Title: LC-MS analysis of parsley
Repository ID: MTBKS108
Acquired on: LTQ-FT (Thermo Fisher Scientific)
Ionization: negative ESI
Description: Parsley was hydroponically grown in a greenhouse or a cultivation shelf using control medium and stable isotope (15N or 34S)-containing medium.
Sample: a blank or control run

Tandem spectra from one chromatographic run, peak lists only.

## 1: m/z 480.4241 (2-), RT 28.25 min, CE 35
strong (>30%): 433.9198 462.0666 470.8017
medium (5-30%): 168.7586 245.0846 281.0933 366.1929 383.8528 392.9173 404.8899 405.9572 406.6907 443.9020 457.5594 765.5353

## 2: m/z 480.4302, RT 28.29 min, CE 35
strong (>30%): 332.8929 364.1059 444.1013 453.5330 456.9790 461.9300
medium (5-30%): 357.9573 393.7915 417.7677 423.0593 436.3923 462.9636

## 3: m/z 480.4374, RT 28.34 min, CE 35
strong (>30%): 384.0041 390.4033 395.9879 435.8160 436.8652 461.9473 470.9355
medium (5-30%): 289.8544 389.4259 391.0288 397.1813

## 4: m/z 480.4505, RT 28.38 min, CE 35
strong (>30%): 276.2143 335.1773 388.0641 434.2428 435.8165 462.2419
medium (5-30%): 315.1400 379.2080 418.1206 434.8582 462.9593

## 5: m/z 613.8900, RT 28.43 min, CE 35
strong (>30%): 569.3203 581.7505 596.2915

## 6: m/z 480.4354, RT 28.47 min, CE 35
strong (>30%): 433.7941 434.9301 436.2042 463.0905
medium (5-30%): 341.2764 344.9333 397.1798 407.2263 411.7597 420.0845 423.7287 451.3574

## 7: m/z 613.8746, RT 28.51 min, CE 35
strong (>30%): 529.2079 563.7849 567.9685 568.7321 572.3600 591.9858
medium (5-30%): 484.1985 595.7503 596.4316

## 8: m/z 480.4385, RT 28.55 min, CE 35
strong (>30%): 435.8049 452.8326 461.9594 471.8275
medium (5-30%): 348.6926 443.9444 458.0184

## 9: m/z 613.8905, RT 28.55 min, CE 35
strong (>30%): 551.0709 570.7908 574.4175 581.7829 600.0177
medium (5-30%): 477.2181 545.1992 569.7448 590.9131 596.2219

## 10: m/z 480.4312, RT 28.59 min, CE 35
strong (>30%): 434.0209 461.9186
medium (5-30%): 348.8315 418.8864 435.9829 443.9834 449.0105 462.9164

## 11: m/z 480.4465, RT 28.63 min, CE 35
strong (>30%): 419.0530 433.9467 435.0753 453.5348 461.8774 462.6575 466.0969 471.1316
medium (5-30%): 350.1184 361.8815 383.0772 389.7834 425.1477 458.5184 461.1709

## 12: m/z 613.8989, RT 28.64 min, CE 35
strong (>30%): 523.7742 569.6473 595.5508 604.1160 605.2711

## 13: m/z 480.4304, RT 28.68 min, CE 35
strong (>30%): 247.8918 371.8621 392.9905 395.6609 417.7982 433.7032 436.1285 436.8419 454.8433 457.4131 462.8408 466.0641

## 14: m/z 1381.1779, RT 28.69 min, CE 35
strong (>30%): 1168.6921

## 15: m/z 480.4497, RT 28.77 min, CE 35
strong (>30%): 457.0807
medium (5-30%): 362.1284 387.9774 390.3767 409.0436 411.4544 412.1712 436.0375 436.8411 443.8704 449.6826 462.0458 471.9532

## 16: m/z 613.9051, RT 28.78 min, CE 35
strong (>30%): 551.7214 567.5180 572.7755 591.0131 595.8976 599.1228
medium (5-30%): 570.4241 600.0169

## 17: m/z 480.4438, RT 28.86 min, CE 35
strong (>30%): 267.8051 432.4341 434.7975 461.6977 462.8646 471.0036
medium (5-30%): 281.0616 301.2236 412.6739 424.0356 451.2967

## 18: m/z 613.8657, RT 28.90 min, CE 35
strong (>30%): 556.0920 567.7755 590.4374 591.7162 594.8588 595.8940 605.3688
medium (5-30%): 394.3810 524.0882 545.9197 596.8983 603.2532 604.7606

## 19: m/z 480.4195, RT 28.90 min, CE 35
strong (>30%): 387.8908 413.0174 413.6670 435.9974 461.3943 471.1568
medium (5-30%): 418.9858 434.1158 435.1885

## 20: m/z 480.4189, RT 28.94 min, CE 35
strong (>30%): 412.9891 420.1537 422.4546 470.2520
medium (5-30%): 368.1221 412.3224 433.8727 436.4751 462.6819

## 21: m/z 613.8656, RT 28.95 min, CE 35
strong (>30%): 495.9620 551.0872 556.8844 567.7881 585.2233 591.0322 595.9351 596.7968 599.1220

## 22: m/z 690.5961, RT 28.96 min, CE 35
strong (>30%): 635.3002 644.4921 668.5522 672.8871
medium (5-30%): 605.9614 633.0972

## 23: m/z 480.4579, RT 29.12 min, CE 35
strong (>30%): 392.7389 406.8029 434.0448 435.8600 462.3740 471.4752
medium (5-30%): 209.2060 435.1993 440.7738 454.4928 458.1415

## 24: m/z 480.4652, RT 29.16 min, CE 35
strong (>30%): 392.7809 461.7232
medium (5-30%): 395.8855 398.2904 417.7584 419.3447 433.8807 435.0872 435.8503 436.9848 462.9080

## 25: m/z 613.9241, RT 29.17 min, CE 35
strong (>30%): 346.2269 557.5793 569.5522 596.5945 606.3130
medium (5-30%): 495.3094 498.2923 505.9567 535.2618 567.8741 583.2098 595.6165

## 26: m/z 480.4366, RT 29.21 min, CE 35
strong (>30%): 219.7974 396.9045 406.2238 449.8957 460.3441 462.1123 462.9243 465.3583
medium (5-30%): 419.0881

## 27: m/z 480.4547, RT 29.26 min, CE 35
strong (>30%): 433.6559 461.9460 463.1060 471.5312
medium (5-30%): 223.1027 306.9891 391.8400 393.0327 397.2689 413.0089 417.0649 436.2175 444.3944 465.1040

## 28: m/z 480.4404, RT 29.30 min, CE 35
strong (>30%): 458.8283 461.8918 472.8820
medium (5-30%): 376.3961 395.9909 412.9331 433.8216 434.8778 436.7180 456.9583 460.0677

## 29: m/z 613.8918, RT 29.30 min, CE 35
strong (>30%): 567.7257 590.4541 595.3296 596.3315 600.2752
medium (5-30%): 411.2155 509.6544 546.1383 583.0435 586.2680

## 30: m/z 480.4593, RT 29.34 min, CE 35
strong (>30%): 357.1972 407.8198 433.7916 436.9434 462.0904 462.9491
medium (5-30%): 364.7368 392.9333 395.9650 418.2325 436.1681 439.5132 472.0141

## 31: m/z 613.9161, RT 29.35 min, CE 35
strong (>30%): 522.3614 531.4684 546.5345 568.0090 576.8395
medium (5-30%): 382.3019 430.1083 529.8142 578.3708 595.5940

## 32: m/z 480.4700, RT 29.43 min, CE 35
strong (>30%): 433.8921 461.8954 463.0575 471.8253
medium (5-30%): 412.9289 418.8848 434.7964 436.0620 436.9668 455.8780

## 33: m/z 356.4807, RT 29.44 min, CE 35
strong (>30%): 256.9766 265.1430 270.8757 294.9563 304.8604 310.2765 310.9508 313.0344 340.8261
medium (5-30%): 135.8673 227.0526 242.7271 283.1091 311.6962 321.0505 328.1160 338.0887 339.0510

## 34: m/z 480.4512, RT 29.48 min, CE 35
strong (>30%): 434.0280 444.3649 461.6706 470.8180 471.4594
medium (5-30%): 325.7603 394.0320 418.8751 435.4241 462.9278

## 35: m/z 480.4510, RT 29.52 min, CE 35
strong (>30%): 219.0377 389.9490 452.3802 457.2538 461.7606 463.7337
medium (5-30%): 309.1618 361.0795 407.8994 438.1580

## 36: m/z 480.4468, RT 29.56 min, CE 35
strong (>30%): 434.0327 450.4238 457.3994 461.9358
medium (5-30%): 360.1354 382.2509 384.1370 412.9425 436.3555 454.1537 463.1783 470.8560

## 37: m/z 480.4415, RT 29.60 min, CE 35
strong (>30%): 433.8792 448.1893 461.9347 462.9428
medium (5-30%): 188.8957 334.8841 348.0652 391.9578 396.0313 396.8259 436.0558 439.9821 470.5516

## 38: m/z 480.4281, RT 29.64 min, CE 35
strong (>30%): 388.0323 389.7207 393.1357 400.7723 421.2742 461.9659 462.9977 473.0710
medium (5-30%): 272.0650 277.2247 331.9725 433.8824 434.6604 435.9836 443.9184 461.0349

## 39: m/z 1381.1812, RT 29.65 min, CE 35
strong (>30%): 1349.2657

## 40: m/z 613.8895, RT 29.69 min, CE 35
strong (>30%): 495.7486 567.9357 569.6053 590.4458 597.2224
medium (5-30%): 405.8986 511.6693 521.3923 568.8755 570.5809 582.3455 605.3392

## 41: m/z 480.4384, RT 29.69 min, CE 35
strong (>30%): 422.7588 433.6831 436.3784 442.4573 461.9985 470.9575
medium (5-30%): 281.1347 351.1117 391.0364 418.1268 435.3278 451.8241 457.3325 467.2292 471.7526

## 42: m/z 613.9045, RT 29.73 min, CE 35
strong (>30%): 545.6561 554.8351 567.5022 568.2084 595.5153 596.3946 597.0197
medium (5-30%): 524.1068 529.5353 552.1701 569.1721 572.1027

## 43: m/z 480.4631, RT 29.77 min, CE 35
strong (>30%): 305.1969 393.0894 434.0755 449.8368 457.9538 461.7867 465.4656 471.7776
medium (5-30%): 325.8971 391.9691 396.0271 418.4700 435.8959 452.8936

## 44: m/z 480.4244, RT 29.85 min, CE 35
strong (>30%): 394.9796 406.0894 433.6712 437.1614 457.8328 461.8228 462.9565 471.2267 471.8611

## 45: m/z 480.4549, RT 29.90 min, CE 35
strong (>30%): 268.2755 387.0878 392.7360 396.7967 406.9427 418.8663 433.6738 436.2834 444.0135 448.0294
medium (5-30%): 441.0083 445.1853 471.3722

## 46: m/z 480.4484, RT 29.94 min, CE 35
strong (>30%): 411.9696 433.9868 470.8660 471.6747
medium (5-30%): 340.9336 368.0607 388.0706 435.3632 436.0085 457.0491 461.9390 466.0610 473.3698

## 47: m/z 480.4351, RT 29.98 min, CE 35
strong (>30%): 391.0734 406.9296 433.8340 435.1796 453.4480 462.1770
medium (5-30%): 242.9348 397.2269 417.8027 436.0809 456.9345 470.7820 472.9146

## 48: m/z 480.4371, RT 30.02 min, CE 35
strong (>30%): 433.8478 458.3847 462.1562
medium (5-30%): 344.8902 391.8913 439.2705 453.4569 465.9863

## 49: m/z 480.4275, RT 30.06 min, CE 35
strong (>30%): 396.7754 434.9013 436.9464 462.0047 462.9076
medium (5-30%): 311.3154 347.1842 391.1658 405.7602 418.9563 433.3628 457.3716 465.8972

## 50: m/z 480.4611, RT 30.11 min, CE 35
strong (>30%): 332.7292 433.9454 442.9133 457.3288 471.1142 472.9620
medium (5-30%): 372.9455 390.6967 463.0612

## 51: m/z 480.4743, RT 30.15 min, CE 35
strong (>30%): 413.1113 433.7595 435.0034 435.9719 457.1306 460.1360 461.9439 464.8925
medium (5-30%): 384.2732 388.2773 437.0997 446.0764
